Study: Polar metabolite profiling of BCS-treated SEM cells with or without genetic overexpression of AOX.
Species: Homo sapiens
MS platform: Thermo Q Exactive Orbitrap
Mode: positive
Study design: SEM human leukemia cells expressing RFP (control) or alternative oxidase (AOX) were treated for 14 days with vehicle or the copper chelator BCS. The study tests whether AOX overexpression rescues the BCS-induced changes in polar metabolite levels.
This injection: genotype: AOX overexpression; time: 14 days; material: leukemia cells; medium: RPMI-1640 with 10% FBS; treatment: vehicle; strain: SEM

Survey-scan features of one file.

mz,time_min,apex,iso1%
190.199,9.27,6.7e4,-
391.016,9.30,4.1e5,-
416.065,9.32,4.5e5,-
157.060,9.32,3.6e5,-
301.113,9.32,3.5e5,-
281.060,9.32,3.2e5,-
70.028,9.32,2.2e5,-
686.089,9.32,1.7e5,-
235.633,9.32,1.3e5,-
550.065,9.32,9.9e4,-
610.177,9.32,9.5e4,-
83.270,9.32,7.7e4,-
331.061,9.32,7.0e4,-
240.142,9.32,6.4e4,-
171.016,9.32,6.1e4,-
742.088,9.35,2.7e5,-
263.086,9.35,2.4e5,-
317.076,9.35,2.1e5,-
559.053,9.35,1.6e5,-
323.143,9.35,1.3e5,-
738.128,9.35,1.1e5,-
457.156,9.35,1.1e5,-
575.030,9.35,1.1e5,-
153.091,9.35,1.0e5,-
256.012,9.35,1.0e5,-
89.107,9.35,9.9e4,-
568.052,9.35,9.7e4,-
207.158,9.35,7.0e4,-
136.075,9.35,5.6e4,-
186.196,9.35,5.0e4,-
743.084,9.37,4.4e5,36
191.066,9.37,4.1e5,-
473.117,9.37,2.9e5,-
461.014,9.37,2.9e5,-
693.128,9.37,2.6e5,-
365.103,9.37,2.6e5,-
333.101,9.37,1.7e5,-
292.972,9.37,1.1e5,-
219.995,9.37,9.9e4,-
406.112,9.37,8.9e4,-
274.103,9.37,7.8e4,-
154.049,9.37,7.5e4,-
261.242,9.37,7.0e4,-
338.093,9.37,6.8e4,-
204.086,9.37,6.1e4,-
167.033,9.37,6.1e4,-
127.075,9.37,5.8e4,-
72.044,9.37,5.2e4,-
256.175,9.37,5.2e4,-
212.052,9.40,4.8e5,-
166.070,9.40,4.0e5,-
172.060,9.40,2.0e5,-
333.068,9.40,1.8e5,-
410.071,9.40,1.6e5,-
263.073,9.40,1.6e5,-
450.103,9.40,1.5e5,-
233.026,9.40,1.5e5,-
301.051,9.40,1.4e5,-
417.042,9.40,1.4e5,-
214.032,9.40,1.3e5,-
255.058,9.40,1.3e5,-
270.053,9.40,1.1e5,-
412.087,9.40,9.2e4,-
566.057,9.40,9.2e4,-
173.055,9.40,9.1e4,-
156.073,9.40,5.7e4,-
144.065,9.42,4.2e5,-
298.038,9.42,1.5e5,-
364.103,9.42,9.3e4,-
151.111,9.42,7.4e4,-
178.070,9.42,6.7e4,-
169.122,9.42,6.4e4,-
293.173,9.42,6.0e4,-
760.573,9.42,4.0e4,-
508.108,9.45,3.3e5,-
221.003,9.45,1.6e5,-
666.128,9.45,1.5e5,-
361.170,9.45,1.2e5,-
427.097,9.45,7.8e4,-
314.145,9.45,6.9e4,-
123.099,9.45,5.7e4,-
461.357,9.45,5.4e4,-
126.055,9.45,4.9e4,-
267.097,9.47,3.7e5,19
101.059,9.47,1.9e5,-
100.075,9.47,1.5e5,-
96.044,9.47,1.1e5,-
249.184,9.47,8.4e4,-
544.173,9.47,7.6e4,-
175.071,9.47,5.6e4,-
120.044,9.50,1.8e5,-
119.089,9.50,1.5e5,-
167.106,9.50,1.2e5,-
367.091,9.50,1.0e5,-
200.128,9.50,6.8e4,-
252.049,9.50,6.5e4,-
203.175,9.50,5.9e4,-
90.091,9.52,3.6e5,-
227.113,9.52,3.5e5,-
358.070,9.52,3.4e5,-
177.159,9.52,1.3e5,-
687.139,9.52,9.7e4,-
243.054,9.52,6.9e4,-
175.089,9.52,5.9e4,-
148.070,9.55,2.2e5,-
226.037,9.55,1.8e5,-
339.063,9.55,1.3e5,-
665.161,9.55,1.2e5,-
145.097,9.55,1.2e5,-
187.180,9.55,9.6e4,-
240.107,9.55,8.9e4,-
374.043,9.55,8.8e4,-
85.052,9.55,8.6e4,-
255.008,9.55,7.4e4,-
139.111,9.55,6.7e4,-
185.128,9.55,6.5e4,-
167.154,9.55,5.1e4,-
71.085,9.55,4.8e4,-
371.040,9.57,4.7e5,-
192.024,9.57,3.5e5,-
537.040,9.57,3.4e5,-
89.054,9.57,2.0e5,-
377.048,9.57,1.6e5,-
79.043,9.57,1.4e5,-
107.065,9.57,1.4e5,-
354.058,9.57,1.3e5,-
141.138,9.57,9.6e4,-
209.153,9.57,8.9e4,-
125.096,9.57,8.7e4,-
548.141,9.57,8.2e4,-
186.016,9.57,7.8e4,-
260.076,9.57,7.7e4,-
97.991,9.57,7.0e4,-
174.997,9.57,6.6e4,-
421.320,9.57,6.6e4,-
502.108,9.57,6.6e4,-
788.606,9.57,6.3e4,-
278.086,9.60,4.7e5,-
85.028,9.60,2.7e5,-
153.070,9.60,2.5e5,-
295.112,9.60,2.3e5,-
480.111,9.60,2.1e5,-
333.059,9.60,1.9e5,-
479.129,9.60,1.6e5,-
144.138,9.60,1.6e5,-
254.018,9.60,1.2e5,-
75.031,9.60,1.0e5,-
333.175,9.60,9.9e4,-
327.076,9.60,9.8e4,-
135.060,9.60,8.1e4,-
211.096,9.60,8.0e4,-
157.133,9.60,7.1e4,-
123.117,9.60,6.7e4,-
123.080,9.60,6.4e4,-
129.138,9.62,1.8e5,-
174.204,9.62,1.5e5,-
242.076,9.62,1.5e5,-
211.056,9.62,1.1e5,-
232.081,9.62,1.1e5,-
157.169,9.62,8.3e4,-
214.180,9.62,7.7e4,-
245.112,9.62,7.2e4,-
115.075,9.62,6.9e4,-
538.134,9.65,4.1e5,-
98.983,9.65,3.7e5,-
421.109,9.65,2.3e5,-
148.109,9.65,2.1e5,-
198.052,9.65,2.1e5,-
290.268,9.65,9.9e4,-
538.044,9.65,7.2e4,-
132.065,9.67,3.3e5,-
250.092,9.67,3.2e5,-
516.151,9.67,2.7e5,-
159.185,9.67,1.9e5,-
284.031,9.67,1.5e5,-
446.066,9.67,1.4e5,-
202.180,9.67,1.4e5,-
122.071,9.67,1.3e5,-
393.289,9.67,1.1e5,-
150.127,9.67,9.6e4,-
86.096,9.70,5.4e5,-
222.028,9.70,5.3e5,-
184.140,9.70,4.9e5,-
378.121,9.70,1.8e5,-
80.972,9.70,7.3e4,-
71.073,9.72,3.0e5,-
264.054,9.72,1.4e5,-
70.065,9.72,8.5e4,-
142.122,9.72,7.8e4,-
582.208,9.75,4.7e5,-
263.049,9.75,2.5e5,-
572.184,9.75,2.4e5,-
166.062,9.75,1.7e5,-
444.377,9.75,1.1e5,-
335.090,9.75,1.0e5,-
116.143,9.75,9.5e4,-
461.357,9.75,8.3e4,-
380.165,9.75,7.9e4,-
122.096,9.77,4.2e5,-
298.095,9.77,2.1e5,-
186.052,9.77,1.6e5,-
92.046,9.77,1.3e5,-
91.783,9.77,1.1e5,-
128.143,9.79,3.6e5,-
71.073,9.79,3.2e5,-
80.973,9.79,2.8e5,-
150.026,9.79,1.8e5,-
116.034,9.79,1.6e5,-
207.058,9.79,1.6e5,-
249.184,9.79,1.0e5,-
369.116,9.82,2.0e5,-
270.147,9.82,2.0e5,-
120.102,9.82,6.8e4,-
121.044,9.82,5.7e4,-
710.111,9.84,4.8e5,49
184.054,9.84,4.4e5,-
184.094,9.84,2.9e5,-
398.080,9.84,2.0e5,-
178.122,9.84,1.6e5,-
115.094,9.84,1.5e5,-
893.174,9.84,1.4e5,-
157.133,9.84,1.1e5,-
123.080,9.84,9.1e4,-
434.332,9.84,8.0e4,-
537.163,9.84,7.3e4,-
128.070,9.84,6.7e4,-
102.091,9.84,5.5e4,-
76.458,9.87,1.6e5,-
169.086,9.87,1.0e5,-
345.104,9.87,9.0e4,-
222.112,9.87,7.7e4,-
336.138,9.89,1.4e5,-
159.149,9.89,7.6e4,-
708.504,9.89,6.0e4,-
71.571,9.89,3.2e4,-
306.074,9.92,4.3e5,-
321.052,9.92,3.5e5,-
136.021,9.92,2.9e5,-
716.151,9.92,1.6e5,-
168.122,9.92,1.4e5,-
491.088,9.92,1.3e5,-
295.210,9.92,1.2e5,-
194.084,9.92,1.1e5,-
261.242,9.92,9.6e4,-
198.148,9.92,8.0e4,-
340.987,9.92,7.4e4,-
150.127,9.92,7.3e4,-
95.101,9.92,7.1e4,-
177.032,9.92,6.6e4,-
172.096,9.92,6.4e4,-
126.265,9.92,6.3e4,-
167.034,9.92,6.2e4,-
238.091,9.92,6.1e4,-
71.085,9.92,5.8e4,-
291.252,9.92,5.8e4,-
156.138,9.92,4.4e4,-
543.025,9.94,1.8e5,-
161.164,9.94,1.5e5,-
376.024,9.94,1.1e5,-
272.999,9.94,7.9e4,-
293.195,9.94,7.5e4,-
140.126,9.94,6.9e4,-
177.112,9.94,6.7e4,-
139.050,9.94,6.5e4,-
269.210,9.94,5.9e4,-
368.262,9.94,5.6e4,-
166.086,9.94,4.5e4,-
475.093,9.97,3.6e5,28
530.053,9.97,2.2e5,-
310.112,9.97,1.8e5,-
478.096,9.97,9.0e4,-
309.078,9.97,7.7e4,-
300.200,9.97,5.4e4,-
549.033,9.97,5.4e4,-
448.045,9.99,1.4e5,-
378.067,9.99,1.3e5,-
195.003,9.99,1.1e5,-
174.204,9.99,1.0e5,-
167.106,9.99,9.6e4,-
110.071,9.99,7.2e4,-
403.303,9.99,5.9e4,-
477.078,10.02,1.3e5,-
211.169,10.02,7.8e4,-
164.055,10.02,7.6e4,-
328.123,10.02,7.3e4,-
170.117,10.02,6.0e4,-
398.067,10.02,4.9e4,-
416.078,10.02,4.6e4,-
137.096,10.02,4.6e4,-
240.142,10.02,4.5e4,-
129.065,10.02,4.4e4,-
144.102,10.02,4.3e4,-
136.075,10.02,4.1e4,-
416.090,10.04,8.6e4,-
464.371,10.04,5.5e4,-
123.100,10.04,5.1e4,-
202.143,10.04,4.0e4,-
200.037,10.04,3.6e4,-
120.065,10.07,1.9e5,-
224.076,10.07,1.8e5,-
106.050,10.07,8.3e4,-
87.104,10.07,6.4e4,-
452.320,10.07,6.3e4,-
480.072,10.07,5.8e4,-
157.086,10.07,4.5e4,-
195.137,10.07,4.4e4,-
293.174,10.07,4.4e4,-
179.063,10.07,4.1e4,-
81.044,10.07,3.3e4,-
205.081,10.09,4.7e5,-
450.017,10.09,3.2e5,-
174.039,10.09,3.0e5,-
489.113,10.09,2.1e5,-
253.104,10.09,1.6e5,-
255.008,10.09,1.5e5,-
235.056,10.09,1.1e5,-
256.029,10.09,9.5e4,-
436.064,10.09,8.5e4,-
178.070,10.09,8.4e4,-
341.026,10.09,7.4e4,-
156.029,10.09,7.1e4,-
433.037,10.09,7.1e4,-
303.081,10.09,6.8e4,-
253.066,10.09,6.7e4,-
134.117,10.09,6.7e4,-
172.071,10.09,6.4e4,-
181.083,10.09,6.4e4,-
115.050,10.09,5.4e4,-
462.145,10.09,4.9e4,-
274.040,10.09,4.4e4,-
129.018,10.09,4.2e4,-
308.089,10.09,4.2e4,-
197.117,10.09,4.1e4,-
173.164,10.09,4.0e4,-
198.112,10.09,3.4e4,-
278.086,10.12,3.9e5,-
132.065,10.12,3.1e5,-
84.044,10.12,2.9e5,-
184.137,10.12,1.3e5,-
611.096,10.12,1.2e5,-
141.138,10.12,1.1e5,-
321.091,10.12,9.7e4,-
338.340,10.12,8.7e4,-
249.107,10.12,6.8e4,-
232.081,10.12,6.6e4,-
459.027,10.12,6.4e4,-
235.153,10.12,6.0e4,-
352.319,10.12,5.1e4,-
491.031,10.12,5.0e4,-
146.044,10.12,4.7e4,-
237.195,10.12,4.3e4,-
457.302,10.12,4.2e4,-
251.033,10.12,3.5e4,-
296.063,10.14,2.4e5,-
212.043,10.14,1.6e5,-
642.028,10.14,8.0e4,-
965.090,10.14,6.1e4,-
138.091,10.14,5.8e4,-
506.012,10.14,5.7e4,-
680.472,10.14,5.6e4,-
315.057,10.14,5.5e4,-
276.195,10.14,4.9e4,-
128.034,10.14,4.5e4,-
471.998,10.14,4.1e4,-
228.122,10.14,3.5e4,-
422.034,10.17,2.5e5,-
625.109,10.17,2.1e5,-
791.147,10.17,1.2e5,-
206.065,10.17,7.4e4,-
446.093,10.17,7.2e4,-
414.058,10.17,6.8e4,-
337.029,10.17,6.3e4,-
431.382,10.17,6.1e4,-
451.048,10.17,5.6e4,-
185.153,10.17,4.8e4,-
323.107,10.17,4.6e4,-
249.000,10.17,4.5e4,-
106.086,10.17,4.2e4,-
310.221,10.17,3.8e4,-
144.065,10.19,4.0e5,-
191.066,10.19,2.8e5,-
405.007,10.19,2.8e5,-
168.065,10.19,2.1e5,-
260.052,10.19,1.5e5,-
141.040,10.19,1.1e5,-
126.055,10.19,1.0e5,-
646.039,10.19,8.7e4,-
112.039,10.19,7.3e4,-
73.065,10.19,7.1e4,-
436.339,10.19,6.3e4,-
214.180,10.19,6.0e4,-
350.070,10.19,5.5e4,-
201.112,10.19,4.8e4,-
237.107,10.19,4.8e4,-
450.003,10.19,4.2e4,-
813.126,10.19,4.2e4,-
342.023,10.19,3.9e4,-
612.176,10.19,3.3e4,-
136.061,10.22,5.0e5,-
230.065,10.22,2.1e5,-
